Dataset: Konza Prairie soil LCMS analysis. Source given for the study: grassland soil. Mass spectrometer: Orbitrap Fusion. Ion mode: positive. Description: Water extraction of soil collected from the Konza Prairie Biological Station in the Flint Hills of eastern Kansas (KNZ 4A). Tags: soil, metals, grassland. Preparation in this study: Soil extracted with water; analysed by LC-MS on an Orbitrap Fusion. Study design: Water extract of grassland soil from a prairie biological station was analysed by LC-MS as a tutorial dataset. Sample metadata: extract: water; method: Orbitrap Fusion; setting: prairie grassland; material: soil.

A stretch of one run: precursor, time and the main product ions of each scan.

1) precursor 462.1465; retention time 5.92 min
73.0080/66
90.9201/123
148.9813/206
166.9457/98
223.0252/55
225.0742/96
324.9030/86
340.9583/376
342.9916/40
358.9340/999
359.9165/32
361.1827/43
429.0440/48

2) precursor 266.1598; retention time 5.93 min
59.9375/999
73.0824/62
74.9631/216
84.9271/200
86.9388/49
97.0181/116
103.0194/57
111.1216/55
114.8684/315
117.0831/60
131.9791/195
132.9547/396
158.8486/269
159.9298/81
174.0877/59
176.7956/428
177.8180/122
180.0252/59
186.9330/154
188.0975/121
189.1128/57
194.8227/64
204.9169/137
206.0604/143
215.9855/75
216.7855/81
233.0781/100
233.9474/211

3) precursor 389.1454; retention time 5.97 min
171.0676/51
188.0727/36
189.0678/114
206.9552/36
213.9392/279
214.9755/126
231.9665/999
232.9849/44
234.8755/30
249.9703/59
283.1283/30
285.0485/299
286.0857/89
311.1167/67
328.0745/88
329.0046/54

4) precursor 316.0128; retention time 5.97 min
111.0101/97
150.8586/102
188.0401/175
189.0380/478
193.9166/137
204.8261/237
208.0699/115
209.9317/114
214.8507/403
215.8449/100
232.1133/258
233.1953/799
234.9590/140
236.7726/634
241.7417/257
253.2856/222
255.2000/465
256.0312/219
261.9906/115
269.9325/201
270.7944/206
271.9629/215
272.8755/999
279.9110/374
280.9622/261
297.9572/367
299.0290/955
300.8874/114

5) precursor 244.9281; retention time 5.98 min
56.9182/152
74.0127/184
95.8785/170
118.8743/210
128.9671/208
141.1852/139
142.9846/175
147.1240/217
151.0472/190
166.0184/158
169.9379/148
171.0751/279
173.0471/999
176.2180/225
176.9070/237
179.0186/184
181.1290/135
190.9765/567
192.1033/166
194.8591/224
199.0531/298
200.2531/256
203.0402/211
205.0611/221
212.9935/218
217.0090/174
227.0329/164
235.0856/199

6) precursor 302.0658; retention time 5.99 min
142.8807/128
145.0199/97
170.1181/111
170.9688/702
184.1381/48
186.0096/41
187.9684/398
189.0470/902
190.0764/103
196.0860/43
196.9821/120
207.0268/387
209.9035/45
211.1684/51
213.9503/408
214.9151/632
215.9916/95
217.1335/63
219.9117/63
221.0618/51
228.0337/37
230.7761/37
232.0446/999
232.9605/159
234.0060/68
235.2425/55
249.1429/63
250.0945/57

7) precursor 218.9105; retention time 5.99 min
54.9022/95
56.9637/155
71.9754/205
84.8960/457
95.0932/120
107.0141/98
113.0654/184
119.1085/123
120.9980/110
127.0115/125
129.1408/182
130.0387/108
130.9666/402
132.9218/244
134.9451/98
138.1568/122
144.8201/337
148.8868/159
156.9243/147
158.8224/999
161.0640/306
162.8500/139
172.8228/647
175.1706/92
186.9268/277
195.0399/175
201.1536/300
203.1429/117

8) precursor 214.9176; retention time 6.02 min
54.9790/177
69.9407/768
73.9803/361
81.0827/254
83.0757/454
93.0070/288
95.0875/436
97.0934/271
109.0219/515
110.0434/237
111.0492/230
112.0528/265
115.9544/277
119.0753/269
132.9105/218
137.9051/300
140.9224/217
145.0228/210
152.9935/772
156.0003/276
158.8426/896
171.1152/349
173.0258/227
176.8052/999
178.8302/213
187.0576/276
194.8806/250
197.1442/224

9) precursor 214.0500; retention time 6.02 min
56.9281/85
59.9461/570
68.9695/49
81.9771/164
82.9045/501
83.9900/49
93.0708/251
95.0419/47
97.1139/132
99.9702/59
102.0988/295
109.1425/47
111.0662/999
114.0074/37
118.1374/631
120.9158/37
130.0145/38
137.0081/707
142.9758/103
150.9311/119
152.0042/705
155.0851/35
157.8857/35
161.0372/35
170.0616/378
170.9519/105
179.0940/36
188.9793/163

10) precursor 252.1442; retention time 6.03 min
103.9202/999
132.0107/164

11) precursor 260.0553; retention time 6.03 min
143.0034/125
144.9977/103
152.9630/34
170.0287/85
170.9545/610
171.9619/46
188.0394/284
189.0093/999
190.1060/85
196.0569/32
196.9745/65
206.0232/38
206.9513/249
214.0052/229
214.9107/506
231.9523/370
232.8862/148

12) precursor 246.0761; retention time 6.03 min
56.8960/43
141.0075/33
142.9946/269
144.1057/31
145.0238/102
158.9204/30
161.0330/30
168.9430/57
170.1944/91
171.0354/737
171.9187/52
174.1328/47
187.0499/88
188.1418/316
188.9577/999
189.9111/82
190.9786/41
192.1240/47
196.9503/31
206.1416/54
206.9831/193
213.9938/158
214.9657/427
231.9367/216
232.9738/94

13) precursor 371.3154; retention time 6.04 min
56.9322/132
71.0052/118
72.9655/187
82.9446/47
100.8596/443
111.0065/796
129.0097/818
146.9712/480
148.8724/46
187.1234/133
204.8607/71
212.8969/56
224.8922/68
232.9024/87
242.2219/46
245.0011/70
249.7857/44
260.1865/64
263.0178/90
268.7920/42
270.8566/51
284.9597/999
290.8497/150
292.9750/44
296.9818/77
298.9566/132
303.0749/90
303.8458/81

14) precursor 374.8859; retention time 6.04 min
109.8611/190
163.0275/429
202.0292/199
207.7628/252
211.1296/469
213.0088/223
220.0115/258
227.1600/467
230.0710/750
245.0880/231
256.7954/499
272.9506/770
275.2437/250
277.0768/222
279.0246/278
281.9244/202
285.7064/999
296.1170/182
302.9526/232
313.0425/370
315.1309/755
316.1036/582
317.3060/575
328.0101/406
328.9102/399
331.1104/210
347.1000/299
349.9211/241

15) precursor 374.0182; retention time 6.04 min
84.9969/320
108.9576/999
140.9234/324
144.9504/187
188.0743/133
202.0309/429
213.9557/148
216.9159/137
228.7873/150
232.0518/482
232.9260/141
245.2378/145
252.0021/152
260.9422/145
271.0902/258
272.8701/433
285.2911/164
287.9133/290
288.8631/353
291.9903/204
298.9254/221
301.9254/207
303.0559/377
303.9300/404
313.7243/198
315.9403/599
317.1305/161
345.9352/198

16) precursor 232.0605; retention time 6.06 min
84.8971/61
143.0692/190
144.0562/37
145.0073/117
152.9644/47
159.8847/45
160.9728/61
168.9680/96
170.8374/768
171.8837/32
172.9274/30
174.0673/42
186.9320/86
188.1574/297
188.9330/999
189.9438/128
191.0694/40
196.8818/51
214.0215/96
214.9232/327
216.9179/32

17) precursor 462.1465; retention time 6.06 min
90.8775/116
148.8728/232
166.8838/120
223.0182/50
225.0337/98
324.8960/148
341.0108/410
342.8731/52
358.8542/999
359.7131/40
429.1126/38

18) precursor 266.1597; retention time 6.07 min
58.9078/167
59.9434/999
68.9659/630
84.9279/411
85.9968/170
96.9568/153
103.0575/394
115.0050/446
130.9427/95
133.0188/293
158.8092/835
159.9127/191
177.9729/342
186.9803/243
187.8542/312
189.9150/114
195.2295/165
196.2131/144
204.8719/439
205.8468/479
207.0240/214
214.9307/237
215.9184/391
217.7488/100
220.0779/146
232.8233/102
233.8525/399
247.0766/134

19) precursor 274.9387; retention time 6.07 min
130.8965/424
133.0648/412
142.0531/341
149.1115/575
149.9606/764
158.9105/614
159.8256/293
163.0868/393
164.9591/223
170.9451/523
174.9244/766
176.7940/467
184.7765/545
189.0534/227
190.9379/359
194.7844/228
201.0073/514
202.2238/421
202.9647/507
211.1677/245
212.8929/797
215.0506/396
219.0565/353
229.0526/999
231.0051/467
243.0977/292
247.0547/526
257.0661/667

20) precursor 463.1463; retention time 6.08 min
73.0198/58
90.9669/173
148.9851/180
150.0602/91
166.9204/110
167.9674/61
220.8974/37
224.2508/37
225.1005/116
225.9885/57
287.0425/40
288.8416/94
326.0071/44
330.9403/31
341.0444/154
341.9315/302
343.8592/63
347.4208/32
356.0794/33
359.1074/459
359.9389/999
361.2061/46
429.9914/36

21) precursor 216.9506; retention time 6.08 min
76.9583/139
83.0388/531
84.9667/493
88.9928/182
93.8644/136
105.1123/115
110.9877/682
117.0717/174
118.9704/167
121.0522/175
127.0651/279
129.1117/515
136.9674/238
139.1671/123
143.0633/308
148.8663/181
150.0424/104
154.9645/999
155.9452/103
158.8331/154
161.1986/315
167.0760/99
170.9159/168
172.9907/338
174.1200/155
189.1156/112
199.0888/571
200.0178/105

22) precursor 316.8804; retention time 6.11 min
85.1177/132
158.0360/140
158.8817/250
162.9070/162
175.0935/285
185.2229/118
186.9642/199
199.2334/171
204.9584/318
213.1503/166
216.0323/125
226.8879/191
229.1846/999
231.9555/252
235.0697/168
246.8444/437
254.0009/155
254.8509/281
256.0872/115
256.8484/230
261.1131/443
269.0244/171
270.8960/201
282.0300/244
285.1919/307
288.2692/320
289.0196/121
299.9255/168

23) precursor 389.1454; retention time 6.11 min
129.0242/66
149.0193/33
171.0367/52
187.9850/97
188.9283/146
206.9736/34
212.9817/35
214.0300/242
214.9296/98
229.1149/34
231.9737/999
232.9722/129
237.0111/65
240.8814/41
249.2642/40
250.1697/60
285.0762/350
286.0463/95
288.8278/154
293.2929/72
294.0637/83
300.0968/40
302.8435/47
311.0490/72
312.7332/48
327.1694/35
328.1107/96
346.1248/35

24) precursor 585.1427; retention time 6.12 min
80.9688/101
85.1046/51
98.9995/321
109.0216/529
126.9509/343
140.8171/99
144.9744/51
205.1184/33
224.9588/220
243.0341/387
260.9861/999
270.8319/85
316.7360/50
334.8811/59
375.2327/45
392.0267/97
404.3072/54
405.1383/49
414.9992/54
416.8564/41

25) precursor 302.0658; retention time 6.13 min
108.8978/45
136.9271/40
143.0110/85
145.1693/47
159.0699/62
165.0169/53
169.8437/101
171.0226/344
171.9987/41
175.0923/40
184.0229/48
188.0389/237
188.8873/999
190.1119/64
197.0546/169
206.2498/96
207.0606/291
209.0259/53
211.0230/55
211.8997/56
214.0686/317
214.9603/542
215.8389/78
231.9359/526
232.9157/210
235.2271/72
246.2222/84
249.3104/119

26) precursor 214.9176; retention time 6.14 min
54.9832/130
69.9298/368
72.0137/135
73.9816/374
81.0845/388
82.9938/572
84.9201/999
88.9816/208
95.0499/552
96.8920/141
108.9220/241
110.8990/173
112.0427/157
114.1045/136
123.0567/222
127.9916/188
130.8408/161
133.0474/266
137.9344/384
142.9857/135
148.9096/245
152.1314/209
155.0372/251
156.0363/400
170.0660/634
186.9245/237
197.0630/184
198.1163/329

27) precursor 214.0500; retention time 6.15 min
68.9493/92
81.0867/49
82.0823/56
82.8756/600
85.0049/86
93.0950/109
95.1022/81
97.0033/86
102.0997/209
105.0259/79
107.0388/59
109.1233/129
110.9821/999
114.8972/51
118.0172/520
126.9956/58
133.0788/60
136.9769/533
140.9844/136
142.9851/75
150.9657/43
152.1437/936
159.8796/48
168.0548/43
170.1680/308
170.9869/42
179.1680/56
197.0000/69

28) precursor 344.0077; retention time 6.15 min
90.8964/168
171.0023/68
186.9176/83
188.9156/71
204.0938/91
204.9052/65
214.0126/88
214.9865/179
231.2555/77
232.0167/228
232.9666/133
238.1834/91
244.7803/72
254.8744/294
266.8281/96
269.1033/71
272.2907/166
272.9688/805
279.8290/115
290.8804/100
297.9933/335
298.8861/288
305.9249/80
315.3252/71
316.0435/999
316.9899/231
317.9124/102
327.0878/610

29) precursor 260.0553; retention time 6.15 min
142.9212/134
143.9033/38
144.9588/90
153.0114/40
169.1277/33
169.9997/99
170.9331/675
171.9279/62
188.1383/410
188.9889/999
189.9729/94
191.9248/33
196.0032/49
197.0424/70
205.8436/33
206.8977/340
208.0116/31
214.0476/231
214.9347/545
215.9605/32
231.9092/446
232.8623/211

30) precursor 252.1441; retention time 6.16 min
84.8761/41
85.9037/38
104.0589/999
131.9268/197
148.9761/33
158.8273/47
159.8118/35
176.9279/38
187.9166/35
204.9604/32
205.8577/52

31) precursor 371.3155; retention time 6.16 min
57.0548/159
72.9886/273
82.9177/55
90.9765/205
101.0992/418
110.9890/500
128.8784/999
146.9944/455
214.9980/54
219.0229/33
227.0048/63
228.7623/35
232.8155/108
240.9679/70
262.8942/41
264.9587/37
277.1072/33
278.9173/43
280.6929/113
284.9666/692
285.7793/33
286.7981/102
287.8833/42
298.0743/34
299.1121/92
300.8430/50
319.1104/48
355.1153/34

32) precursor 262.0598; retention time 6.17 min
83.1026/50
84.0981/69
101.0382/159
111.0499/51
126.9427/52
129.0813/89
130.1680/73
134.0407/117
134.8532/64
143.9397/56
144.8358/57
155.0234/55
157.9999/125
158.8743/122
173.0534/195
173.9325/999
175.9263/77
177.0481/80
184.1499/96
186.9314/105
187.9816/62
190.2322/62
191.1019/142
192.1150/106
216.9685/192
234.2037/73
244.1622/65
262.0568/67

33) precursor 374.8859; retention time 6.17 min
91.0224/202
158.8483/156
176.9120/134
182.0209/184
215.8846/264
218.8780/238
228.8500/191
232.9816/695
241.9040/388
250.0889/164
271.9432/229
276.3423/294
280.9527/148
282.1333/143
284.9252/338
285.7877/169
286.7671/185
288.0606/363
289.0106/999
300.9702/169
302.9890/163
307.6739/240
310.8021/249
314.8795/137
316.1665/204
316.9288/231
319.0797/233
368.9018/160

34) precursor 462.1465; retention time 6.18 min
72.8892/121
90.9731/179
148.9015/235
166.8991/132
223.0363/53
224.9911/104
324.9431/65
340.3328/31
341.0460/482
342.9424/65
358.2393/40
358.9254/999

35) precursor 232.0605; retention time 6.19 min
84.9472/150
96.9530/53
108.9263/70
119.0094/38
126.0253/33
132.9658/36
137.1145/144
140.1090/60
143.0171/326
150.9373/54
157.9820/55
161.0756/64
169.0141/81
170.0199/59
170.9395/650
171.9790/46
174.0916/72
188.1975/148
188.9501/999
189.9179/97
191.0279/47
197.0780/90
203.9365/52
205.0515/34
206.9547/148
208.1938/56
213.9659/78
214.9991/142

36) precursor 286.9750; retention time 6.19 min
69.0289/166
124.9724/111
162.9590/163
176.9641/413
182.7940/125
184.8992/135
186.8419/465
190.8465/354
196.9881/259
199.0128/185
201.2172/287
203.1293/160
204.8946/933
206.1556/180
209.1407/251
210.9560/999
215.0829/130
219.0827/232
225.0816/181
225.9158/110
226.8728/128
228.9203/754
232.7616/117
236.8725/359
243.0621/113
255.2647/139
258.9198/125
269.0537/222

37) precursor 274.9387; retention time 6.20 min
114.9097/411
132.0198/232
141.8320/242
149.8980/788
158.9415/675
170.9759/440
174.9323/263
176.9865/456
180.9660/222
184.9894/729
187.9296/239
188.9708/244
190.1228/235
191.0271/600
194.8767/483
197.0471/182
201.0391/445
202.8864/740
204.9780/314
213.0232/361
217.1641/186
228.9985/543
230.7952/381
232.9821/225
238.8277/348
242.9804/256
246.8475/999
261.0192/437

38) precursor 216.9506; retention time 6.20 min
66.9070/129
68.9625/95
83.0705/213
84.9207/999
89.0144/79
98.8846/124
102.9436/218
104.8502/120
111.0104/760
116.8847/187
118.0404/89
118.9126/75
123.0149/183
126.9728/205
128.9908/511
140.1033/67
144.8341/116
154.9956/815
156.9507/93
157.9630/166
160.9457/258
162.8195/95
171.0116/219
172.9255/464
184.9758/112
188.9251/178
191.1575/65
199.2086/95

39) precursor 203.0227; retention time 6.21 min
54.9011/99
69.8887/502
82.9521/64
84.8961/999
96.9655/35
98.1343/54
102.0082/112
102.9823/351
105.1355/38
114.0347/49
114.8824/44
116.1158/784
121.0568/139
122.9572/53
125.0845/55
130.9140/51
133.0543/41
143.0969/55
147.1070/54
150.8262/43
156.8931/122
158.9950/78
161.0557/61
170.1779/155
174.9245/96
176.8691/49
185.0334/351
200.8415/38

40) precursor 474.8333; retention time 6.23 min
138.0605/54
214.8983/999
237.0845/56
240.9883/59
250.2996/50
251.2861/96
252.7921/60
291.0800/163
304.7626/67
306.1600/122
312.9605/59
330.8732/126
341.3486/205
342.9745/51
345.8649/78
348.7729/64
354.7772/74
360.1000/60
365.3381/107
372.7520/70
384.8104/90
385.9128/53
386.8371/107
391.8257/54
404.3885/58
404.9922/64
414.8497/170
429.1180/52

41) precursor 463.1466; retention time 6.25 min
72.9087/45
90.9510/151
91.8630/45
149.0218/205
150.0110/81
167.1350/82
225.9528/69
268.9516/39
288.6854/120
306.8103/31
314.8926/33
318.7454/65
325.0852/39
326.0875/77
330.8205/50
340.9592/226
341.9874/354
344.0709/31
358.8549/502
359.9033/999
360.9362/48
372.7886/68
391.1686/32
430.2106/45

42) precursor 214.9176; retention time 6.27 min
58.0427/123
69.9046/254
70.9586/170
74.0331/432
83.0698/406
84.8707/463
93.0461/189
95.0844/305
96.9652/191
102.9170/458
109.0953/160
111.9244/124
118.9427/295
124.9113/154
131.0728/134
138.1084/182
144.9368/129
150.9891/207
155.0497/138
156.0284/166
158.8457/999
161.1561/129
165.0304/132
170.1022/375
170.8979/182
176.8121/981
185.8423/162
194.8965/157

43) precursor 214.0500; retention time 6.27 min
56.9221/189
59.9285/376
82.9215/381
84.9265/44
93.0009/67
94.9700/56
97.0496/63
99.0728/63
102.0799/195
107.0528/40
110.9250/999
118.1201/195
123.9656/38
131.9173/57
132.8758/37
137.1052/438
149.9147/69
151.0491/119
152.0191/650
152.9294/42
153.9333/44
165.9431/47
167.9355/62
170.1699/196
178.9928/71
181.9209/43
187.9326/31
196.9388/148

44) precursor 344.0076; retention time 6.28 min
98.9502/141
162.1890/155
206.8016/163
212.0234/142
215.0515/281
219.8172/220
222.9060/289
232.8891/160
236.9179/268
238.1313/180
249.0454/185
255.2252/143
256.8592/140
261.8825/136
270.9414/350
272.7613/873
276.0258/165
279.9482/128
285.2703/107
297.9952/175
298.9615/674
300.9336/374
303.8669/130
315.3271/139
315.9846/890
319.0200/198
327.0267/999
333.6506/176

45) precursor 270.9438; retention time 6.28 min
71.9289/205
103.1355/141
114.8970/133
130.9034/361
133.1263/142
136.9168/181
145.0033/133
149.0630/408
155.0954/172
158.8887/233
172.9001/172
180.1145/142
181.0263/148
187.9191/166
188.9958/370
190.8555/524
192.8613/341
200.9281/280
205.0439/368
206.9474/506
208.9086/282
210.9281/285
212.9491/139
216.8735/892
229.0724/257
234.9931/599
244.9207/999
261.1453/165

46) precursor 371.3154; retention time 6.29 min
56.9511/77
70.9787/193
72.9731/220
90.8606/366
100.9918/528
111.0473/759
128.9241/863
147.0434/281
186.9151/63
189.0784/64
191.0801/57
213.0581/70
224.0477/52
233.0446/57
239.8954/47
246.9600/59
251.3148/71
254.9549/88
258.1491/51
263.1317/116
266.8009/190
268.3134/48
275.0754/59
278.3223/52
284.8932/999
286.9054/107
298.8483/149
347.0784/50

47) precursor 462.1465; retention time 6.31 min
72.9331/113
90.9911/151
148.9389/218
167.0139/103
223.0498/55
225.0088/97
324.8888/58
340.9145/535
342.9193/41
358.8454/999
359.6637/33

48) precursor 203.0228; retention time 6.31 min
54.9277/59
68.9581/68
69.8928/505
97.0384/116
97.9662/69
100.9323/117
101.9596/42
102.9126/258
104.9447/124
110.9208/54
114.0629/51
114.9144/51
116.0128/999
116.9766/150
118.9309/168
120.8925/231
125.0403/52
128.9928/154
133.0589/104
136.9307/102
143.0839/132
144.8614/54
157.0074/182
170.0757/206
175.0273/125
185.0823/387
188.0992/62
203.0211/522

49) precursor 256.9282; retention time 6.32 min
95.0109/580
109.0220/566
119.1131/201
131.0164/278
135.0327/476
139.9839/172
147.1437/653
158.9241/999
160.1741/173
163.1371/475
168.0324/182
169.9095/192
173.9949/163
175.0875/795
177.0032/283
180.1010/392
185.1896/435
190.9525/238
195.0119/175
196.9779/289
198.9343/456
200.2166/238
201.1419/229
211.1113/214
215.1833/288
222.1273/574
228.8841/857
235.0267/227

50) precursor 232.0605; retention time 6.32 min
71.0750/97
82.9589/133
97.9588/70
98.9988/172
104.9799/71
108.1387/67
109.1228/165
113.9458/80
118.9675/127
125.9401/110
137.0521/143
142.9807/259
144.0860/154
145.0746/105
148.8912/67
153.0128/105
153.9103/166
155.0382/145
158.8906/115
161.8506/85
170.9991/863
171.9941/162
188.1514/376
189.0337/999
190.0630/380
197.0405/120
203.7984/246
215.0383/352

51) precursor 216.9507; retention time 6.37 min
69.0773/205
82.9717/373
84.8822/494
102.8715/213
106.9943/183
110.9618/305
117.0804/342
121.1009/91
124.0450/98
127.0219/116
128.8591/247
132.8487/255
138.9429/115
140.1212/83
141.1744/151
147.0141/112
152.9913/93
155.0032/999
157.0230/143
158.8770/100
160.8841/274
164.2035/84
172.9156/274
174.0887/200
175.1272/73
176.9937/135
184.9671/157
198.9618/187
